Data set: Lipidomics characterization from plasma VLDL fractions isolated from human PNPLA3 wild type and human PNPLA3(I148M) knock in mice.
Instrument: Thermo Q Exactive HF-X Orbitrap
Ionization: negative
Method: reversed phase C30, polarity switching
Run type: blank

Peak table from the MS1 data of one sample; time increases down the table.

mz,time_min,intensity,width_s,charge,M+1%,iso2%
246.977,20.48,1.5e5,19,-,-,-
229.051,20.48,1.3e5,6,-,-,-
282.943,20.48,1.2e5,13,-,-,-
472.911,20.50,1.6e5,49,-,-,-
212.911,20.50,1.4e5,20,-,-,-
1667.963,20.50,1.3e5,12,-,-,-
775.712,20.50,1.1e5,3,-,-,-
623.626,20.51,1.5e5,22,-,-,-
1126.004,20.51,1.2e5,7,-,-,-
311.169,20.53,2.6e5,10,-,-,-
224.851,20.53,2.6e5,19,-,-,-
695.624,20.53,1.4e5,27,-,-,-
653.582,20.53,1.2e5,7,-,-,-
727.601,20.53,1.1e5,10,-,-,-
228.994,20.53,1.1e5,15,-,-,-
818.843,20.54,1.8e5,4,-,-,-
221.999,20.54,1.7e5,22,-,-,-
301.115,20.54,1.5e5,36,-,-,-
668.599,20.54,1.2e5,23,-,-,-
442.895,20.54,1.1e5,10,-,-,-
567.562,20.56,2.5e5,105,-,-,-
747.681,20.56,2.0e5,54,-,-,-
1966.937,20.56,1.6e5,14,-,-,-
527.492,20.56,1.5e5,6,-,-,-
720.653,20.56,1.5e5,12,-,-,-
399.960,20.56,1.3e5,5,-,-,-
714.625,20.56,1.3e5,12,-,-,-
725.556,20.56,1.3e5,7,-,-,-
301.525,20.56,1.3e5,41,-,-,-
519.920,20.56,1.1e5,9,-,-,-
553.483,20.57,2.7e5,106,-,-,-
793.630,20.57,1.8e5,43,-,-,-
466.945,20.57,1.7e5,59,-,-,-
661.652,20.57,1.5e5,10,-,-,-
541.508,20.57,1.5e5,5,-,-,-
229.051,20.57,1.4e5,17,-,-,-
609.611,20.57,1.3e5,5,-,-,-
549.526,20.57,1.2e5,11,-,-,-
400.109,20.57,1.2e5,29,-,-,-
793.766,20.58,1.3e5,14,-,-,-
